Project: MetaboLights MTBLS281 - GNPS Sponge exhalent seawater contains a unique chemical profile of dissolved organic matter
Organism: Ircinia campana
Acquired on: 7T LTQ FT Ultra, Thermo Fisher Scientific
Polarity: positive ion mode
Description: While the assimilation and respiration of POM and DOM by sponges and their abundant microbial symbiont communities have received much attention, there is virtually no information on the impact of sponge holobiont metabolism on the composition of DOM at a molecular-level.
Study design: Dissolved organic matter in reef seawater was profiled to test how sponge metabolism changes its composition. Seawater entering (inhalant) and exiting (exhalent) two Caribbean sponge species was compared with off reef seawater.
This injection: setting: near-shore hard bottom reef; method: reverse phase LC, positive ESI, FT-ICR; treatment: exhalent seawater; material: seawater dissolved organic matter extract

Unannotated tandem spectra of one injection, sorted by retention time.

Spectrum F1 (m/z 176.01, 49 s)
mz,intensity
158.0575,999
159.0422,666
148.0910,588
134.1261,268
130.0422,266
134.9940,208
117.9999,207
132.1014,116
143.9522,105
120.1165,97
107.9960,92
97.0201,89
94.0742,69
132.9991,57
136.0618,56
147.1470,55
145.9899,51
159.8177,47
88.0645,46
161.1252,45
113.8681,42
88.9927,38
96.1172,34
98.0131,29
101.9375,28
102.9460,28
130.8665,24
163.9475,24

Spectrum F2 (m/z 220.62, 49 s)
mz,intensity
203.0518,999
202.0661,746
178.9710,413
175.0515,364
193.1117,351
178.0359,247
192.0928,176
161.0443,165
177.1403,141
204.0589,92
176.0276,91
123.0957,76
174.2045,75
149.0827,65
150.0902,63
162.9349,57
162.1384,55
180.0098,52
164.0662,52
147.1052,51
139.0299,49
121.0238,42
158.0956,40
111.0458,35
190.1502,35
138.1512,34
160.0796,32
188.9751,32

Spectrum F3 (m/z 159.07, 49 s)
mz,intensity
140.9240,999
96.9249,729
101.9716,373
112.9395,262
126.9150,205
114.0648,169
98.9290,150
114.9422,150
103.0285,110
115.9925,99
141.9870,96
108.8674,80
130.9824,72
137.9153,67
84.9889,67
87.9992,40
128.9513,30
80.8857,30
100.9892,25
90.9562,21
126.0328,20

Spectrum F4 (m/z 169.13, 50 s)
mz,intensity
150.9592,999
126.9346,525
110.9131,387
141.0282,288
151.9269,268
126.0087,146
108.9165,145
122.9328,139
132.9130,109
125.0027,105
98.9769,104
95.0218,94
127.8376,77
142.0559,75
110.1223,59
139.0753,50
124.0998,34
136.9550,25

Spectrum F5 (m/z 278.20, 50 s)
mz,intensity
174.1329,999
236.1102,286
260.1270,151
156.0361,87
237.0675,40
102.9858,34
250.0312,33
246.1417,26
232.1805,25
234.2858,23

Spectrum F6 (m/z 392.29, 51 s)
mz,intensity
148.9861,999
150.0204,397
279.9440,340
374.1108,307
356.2073,220
374.8137,137
331.9528,124
318.1109,113
365.0749,93
329.0710,88
279.0566,81
254.3081,73
203.9287,70
167.9583,58
322.1977,56
122.9444,42
347.2767,35
375.3647,34
198.9417,32
177.1226,29

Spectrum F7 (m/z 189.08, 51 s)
mz,intensity
170.9534,999
131.0051,472
148.0271,311
161.0335,297
128.9573,219
172.1142,215
144.9801,147
146.8502,125
143.1025,117
126.9674,106
156.9397,73
133.1205,70
138.9499,62
165.9352,59
162.1592,58
159.0740,56
120.9473,52
96.9746,47
128.0918,44
89.9182,43
174.1968,43
131.9834,40
152.9472,33
119.0890,33
156.0625,30
114.1161,30
145.9961,30
144.0331,29

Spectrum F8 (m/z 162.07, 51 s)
mz,intensity
119.8932,999
162.0678,476
118.9238,417
144.0654,210
134.0634,80
145.0666,73
115.9595,57
71.9190,53
126.1326,30
137.9285,27
131.9755,21

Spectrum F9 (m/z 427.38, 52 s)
mz,intensity
269.0115,999
128.9428,434
368.1135,355
287.1570,330
248.7164,314
382.2262,244
320.0878,144
383.4691,134
398.7901,86
183.1171,83
409.1975,67
410.1688,66
382.9586,63
337.0228,61
386.2952,30
204.8333,26

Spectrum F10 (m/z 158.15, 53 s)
mz,intensity
116.8764,999
101.9542,508
140.0634,327
106.8674,247
111.8762,140
115.9443,131
140.9619,123
87.9538,71
114.8923,59
130.8602,47
126.0231,44
114.0249,42
97.9612,42
129.9758,34
100.0757,30
113.1021,30

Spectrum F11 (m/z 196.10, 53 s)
mz,intensity
178.0480,999
154.0233,799
154.8866,644
161.0480,409
179.0426,340
168.0840,340
153.0550,173
137.0171,154
149.9853,125
152.0150,108
134.0922,95
165.9383,80
126.0341,77
150.9692,74
136.0653,67
109.8814,66
83.9827,62
164.0977,53
121.8914,51
111.0976,49
165.1594,49
82.9271,47
95.9166,45
105.0129,42
112.0211,38
169.1993,37
160.0497,34
109.0742,33

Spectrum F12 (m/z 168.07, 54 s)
mz,intensity
125.9430,999
149.9696,474
139.9940,130
138.0450,102
124.0492,87
150.9924,77
126.9254,63
112.0640,58
97.9974,52
121.9851,45
108.9102,45
107.9672,39
123.0156,28
125.0691,23
135.9371,22
110.9136,20

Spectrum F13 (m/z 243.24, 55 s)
mz,intensity
225.0386,999
198.0832,896
215.1680,366
201.8208,256
183.0850,165
226.1354,145
200.9628,131
197.0850,128
206.9542,90
185.2200,86
211.0668,81
200.1687,79
146.9837,72
184.1299,68
227.1646,46
173.1036,43
181.1874,39
140.1262,39
145.1061,38
172.0767,33
199.2159,32
169.0809,30
171.1352,29
113.8807,27
223.2375,26
175.1100,26
219.7814,25
182.2330,23

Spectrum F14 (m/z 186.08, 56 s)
mz,intensity
168.0524,999
125.9445,277
144.0176,250
142.0114,92
140.0126,87
138.0488,67
127.0421,51
158.0430,51
169.0659,44
97.9220,39
113.9856,36
156.0351,36
150.0575,35
83.9211,33
154.1599,27
141.0005,24
128.0570,20

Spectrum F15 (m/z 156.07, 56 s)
mz,intensity
113.9774,999
138.0014,690
109.9094,260
127.9968,208
95.9579,94
139.0007,89
99.8886,53
112.9080,51
111.0520,41
85.9516,40
97.0372,36
114.9464,34
123.9594,32
60.0130,29
97.9123,22

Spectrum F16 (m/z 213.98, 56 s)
mz,intensity
195.9923,999
195.0458,793
172.9050,739
128.1103,460
157.9525,390
172.1947,297
197.0540,295
186.0340,280
171.0846,161
153.9056,153
168.0658,134
137.0991,116
111.0748,103
121.0209,103
169.0403,97
141.1586,87
185.2089,82
184.1030,82
177.0300,80
178.0673,78
182.1578,75
153.1902,70
87.9625,67
108.9872,66
114.9598,53
157.0451,52
155.0574,49
110.0634,48

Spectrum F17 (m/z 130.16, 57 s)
mz,intensity
73.9459,999
87.9418,479
112.9842,426
111.9416,319
83.9929,191
101.9730,175
84.9932,67
103.0273,66
87.0471,49
71.9976,38
109.9022,37
109.0623,21
88.8740,20

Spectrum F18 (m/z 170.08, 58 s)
mz,intensity
152.0084,999
127.9682,636
110.8869,215
109.9202,208
153.0187,194
141.9340,153
126.1023,147
124.0421,116
88.0588,91
98.0225,78
113.9996,48
108.8858,38
112.0858,38
143.1330,35
140.0788,34
137.9481,32
81.9921,28
124.9088,26
141.0693,24
161.0034,24
83.0310,23
129.0061,23

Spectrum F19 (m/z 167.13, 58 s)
mz,intensity
110.9461,999
124.9443,581
148.9262,361
125.8502,337
150.0311,191
140.0463,177
138.9775,100
120.9967,78
123.9668,45
107.0591,44

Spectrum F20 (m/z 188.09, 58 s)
mz,intensity
169.9951,999
125.9274,449
142.0455,230
145.9912,181
171.1558,171
146.9520,104
151.9975,67
126.9852,66
111.0851,57
156.2039,51
83.9259,47
159.8858,44
161.0649,30
144.0626,25
100.0637,25
128.9480,25
175.8896,25
123.9764,24
102.0257,22
157.9810,21

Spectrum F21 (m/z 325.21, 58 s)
mz,intensity
269.0807,999
268.2202,255
306.9673,128
266.2920,36
292.8844,30
265.2312,25
223.2415,25
279.9415,23
289.1350,21
282.7933,21
278.9192,21

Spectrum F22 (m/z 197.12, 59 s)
mz,intensity
178.9266,999
155.0028,391
136.9869,152
160.9589,148
180.0842,135
138.0457,118
152.0718,86
177.9399,85
135.0921,84
169.0157,84
164.9488,81
94.9154,77
139.1548,72
155.9605,71
141.0277,70
133.0123,63
177.1135,58
125.1183,50
96.9917,48
109.0668,44
127.0684,42
152.9873,40
118.9526,40
153.9886,36
123.0835,34
120.9552,31
110.0358,31
113.8643,29

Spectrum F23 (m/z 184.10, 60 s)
mz,intensity
141.8785,999
165.9941,623
142.9976,325
123.9781,214
155.8915,195
167.1035,103
137.9884,101
102.0983,87
112.0040,83
125.1060,74
139.9780,71
152.0608,65
127.9635,62
157.0000,45
139.0227,42
109.9434,30
97.8822,28
121.9431,28
147.9407,27
84.9793,26
129.8273,23
109.0671,22
126.0165,22
134.0766,22
127.1125,21

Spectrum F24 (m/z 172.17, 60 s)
mz,intensity
129.9761,999
153.9656,872
154.9520,381
144.0909,372
115.9204,352
125.9327,323
89.8943,201
88.8992,167
87.9556,121
112.0229,116
130.8491,102
128.9548,99
127.9512,91
145.0610,88
113.0413,77
136.0366,72
86.0878,64
113.8925,63
100.0467,49
71.9237,41
83.9429,36
110.9727,36
60.0000,32
142.0835,31
82.9244,31
95.1045,30
85.0849,26
139.9199,24

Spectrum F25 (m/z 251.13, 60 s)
mz,intensity
232.9651,999
205.0448,173
191.0331,160
222.9289,148
215.0986,102
209.9545,83
206.0266,77
141.0830,70
208.9342,61
176.8726,51
195.1239,50
192.9857,48
139.0064,46
234.0806,45
192.0487,44
232.0663,44
124.8520,34
224.1175,32
120.0411,32
181.1020,31
163.1212,26
149.8648,22
207.1409,22
222.1609,21
84.9029,21
150.8604,20

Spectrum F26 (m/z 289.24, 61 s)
mz,intensity
271.0703,999
243.0974,329
243.9860,235
261.1373,121
272.0571,121
215.1010,106
225.1429,89
244.9835,85
248.0396,70
197.0936,66
230.0928,64
191.8044,60
177.1554,59
229.2576,57
231.0385,55
289.2367,53
145.1611,49
254.0029,46
247.1855,44
253.0773,42
199.2526,39
189.1452,39
257.1060,38
227.0634,33
233.9036,32
241.1686,23
201.1143,20

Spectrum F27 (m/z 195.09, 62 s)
mz,intensity
177.0110,999
152.9836,274
149.0504,257
167.0155,169
133.0239,156
134.9979,120
153.9640,115
151.0390,114
138.0840,105
163.0448,91
89.0119,87
125.0021,84
177.9661,77
149.9181,69
82.9628,57
164.0350,56
139.0106,55
176.0330,49
167.9094,48
110.9639,37
135.9346,35
106.9664,33
166.0920,27
165.1987,22
94.9445,21

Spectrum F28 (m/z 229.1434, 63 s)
mz,intensity
211.0266,999
146.9025,243
128.9730,190
188.0359,77
183.0347,75
193.1231,65
201.0072,61
187.0238,50
98.9734,47
212.0042,41
173.0520,38
169.9944,37
145.0723,35
141.0911,31
111.1041,23

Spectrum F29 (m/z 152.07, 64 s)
mz,intensity
109.9139,999
133.9647,398
135.0568,305
82.9607,266
123.9556,199
110.9061,172
95.9961,107
125.0841,105
109.0263,91
112.0242,59
82.0387,35
98.0339,28
69.8985,27
90.0269,27
106.9806,21

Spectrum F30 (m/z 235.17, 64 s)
mz,intensity
217.1883,999
179.0915,669
193.1232,348
207.1160,269
189.1022,142
193.9620,114
175.1123,100
191.9030,96
149.1159,82
153.0989,49
190.1305,44
152.1195,42
177.0894,38
98.9770,36
110.1309,35
138.8962,34
203.1023,30
97.9679,27
147.0116,25
218.1630,21
176.1156,21

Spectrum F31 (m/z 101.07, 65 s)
mz,intensity
83.0159,999
58.9013,417
73.0666,232
73.9639,210
83.9853,141
54.8971,41
56.9181,29

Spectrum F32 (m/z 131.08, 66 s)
mz,intensity
112.9394,999
84.9606,830
89.9427,828
113.9358,736
109.8990,253
87.0323,240
73.9117,151
101.0535,135
86.0168,98
74.8926,93
56.8984,73
87.9586,61
88.9530,45
103.1245,35
69.9593,31
58.0209,28
59.9241,28
127.9846,20

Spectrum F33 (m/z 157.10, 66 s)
mz,intensity
138.9748,999
110.9086,579
128.9520,108
96.9440,105
114.9226,72
112.9573,70
121.1123,65
145.1427,61
114.0518,57
109.9265,51
140.0392,43
125.0712,42
101.0161,30
135.9196,29
82.9849,25
115.9390,24
100.0360,23
93.0677,20
148.0748,20

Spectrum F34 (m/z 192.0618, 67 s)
mz,intensity
150.8781,999
118.9817,348
174.0399,243
164.1494,202
155.9873,166
150.0502,146
180.2114,137
174.9480,63
170.8155,40
146.0553,38
183.0217,35
168.9492,25
131.9755,21

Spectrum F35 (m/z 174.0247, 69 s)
mz,intensity
132.8718,999
156.0997,530
131.9945,343
156.9867,288
127.8635,211
130.1094,115
162.2057,102
142.1295,51
144.0647,45
145.8931,41
118.0457,40
126.1124,27
150.9744,24
154.0647,22
112.1143,21

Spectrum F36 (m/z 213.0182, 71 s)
mz,intensity
166.9285,999
195.0643,411
171.8990,317
184.9121,189
168.9128,182
201.0813,73
177.2065,64
171.1267,60
154.8593,54
183.1408,54
194.0812,45
135.0697,43
156.9171,40
180.8803,32
172.8181,31
168.0321,30
98.9969,24
137.1395,22
149.0957,22
138.9820,21

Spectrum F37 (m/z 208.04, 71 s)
mz,intensity
166.9200,999
190.0035,414
164.0099,228
196.1548,181
162.1461,148
180.1374,116
184.8264,90
133.9636,60
165.9478,58
193.1537,56
148.0466,52
199.0987,49
178.0952,48
206.1011,44
182.0018,41
191.0097,41
152.1642,37
139.9114,35
139.1662,31
150.9223,30
148.8694,29
164.8419,27

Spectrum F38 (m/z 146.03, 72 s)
mz,intensity
124.9444,999
118.0834,621
103.9538,598
128.9207,446
128.0992,398
99.9777,308
139.1700,140
84.9368,138
106.0628,126
101.8783,119
100.9175,88
87.9971,51
70.0294,44
113.8616,37
120.0500,34
119.1096,34
134.0558,32
102.9478,26

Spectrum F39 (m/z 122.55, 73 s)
mz,intensity
81.8701,999
101.9474,519
103.8512,340
110.9193,227
94.9793,144
94.0396,46
86.0319,26
67.0490,22

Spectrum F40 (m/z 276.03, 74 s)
mz,intensity
234.9065,999
258.0936,642
230.0323,375
247.7809,218
257.1326,183
259.2194,171
254.7941,128
234.2395,125
252.9113,124
263.9169,111
229.1480,109
172.8605,92
267.0132,88
216.1823,81
231.0139,76
232.0086,68
143.0847,63
248.9991,60
187.1943,58
254.1519,57
256.1962,53
123.1577,40
233.2543,38
202.0410,34
174.0908,34
159.1180,29
134.1562,21
218.1988,20

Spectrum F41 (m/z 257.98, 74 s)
mz,intensity
216.8396,999
239.9470,347
198.9153,199
234.7563,192
215.9341,164
214.8421,72
213.9843,71
211.8997,56
230.0922,49
233.8216,41
228.9803,34
211.0836,31
241.0747,25
237.1505,24
248.8371,21

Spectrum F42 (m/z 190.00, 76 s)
mz,intensity
172.0684,999
162.1916,611
148.9955,579
169.8105,409
166.9716,338
122.9849,330
143.8627,273
169.0531,259
160.9850,241
172.9511,233
159.8819,221
148.1494,209
175.9700,152
170.8114,122
145.9447,112
163.0031,108
158.0796,74
147.1156,69
129.8770,57
93.9585,50
128.0424,36
158.9588,33
108.0833,23

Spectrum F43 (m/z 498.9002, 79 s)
mz,intensity
430.7768,999
362.6764,534
226.9236,108

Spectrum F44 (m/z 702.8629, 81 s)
mz,intensity
566.6544,999
430.7911,430
634.6459,368
498.6853,106
362.8023,32

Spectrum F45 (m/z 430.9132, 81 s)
mz,intensity
362.7296,999
294.7555,138
226.9248,124

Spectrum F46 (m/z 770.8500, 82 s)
mz,intensity
634.6467,999
702.5708,815
498.6575,260
566.7118,259
430.7268,106
362.7930,31

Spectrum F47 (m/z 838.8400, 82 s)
mz,intensity
702.5464,999
770.6127,375
566.6873,247
634.6543,168
430.7318,91
498.7183,26

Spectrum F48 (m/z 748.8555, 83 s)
mz,intensity
612.6376,999
680.5706,446
544.7183,110
476.7159,80
430.8701,52
498.7406,34
566.7761,31

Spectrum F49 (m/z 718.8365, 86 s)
mz,intensity
582.6237,999
650.5961,448
446.7053,422
514.6994,104
634.7385,68
430.8034,51
566.8380,49
378.7672,36
582.0778,23

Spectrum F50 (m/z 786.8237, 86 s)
mz,intensity
650.6581,999
718.6105,652
514.5983,261
582.5583,238
702.5740,115
634.6100,88
650.1383,57
498.5410,52
378.7440,44
430.8344,27
242.8387,26
739.9882,22

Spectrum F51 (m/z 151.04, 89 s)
mz,intensity
109.9203,999
132.0396,137
127.8610,50
139.1328,25
132.9748,24
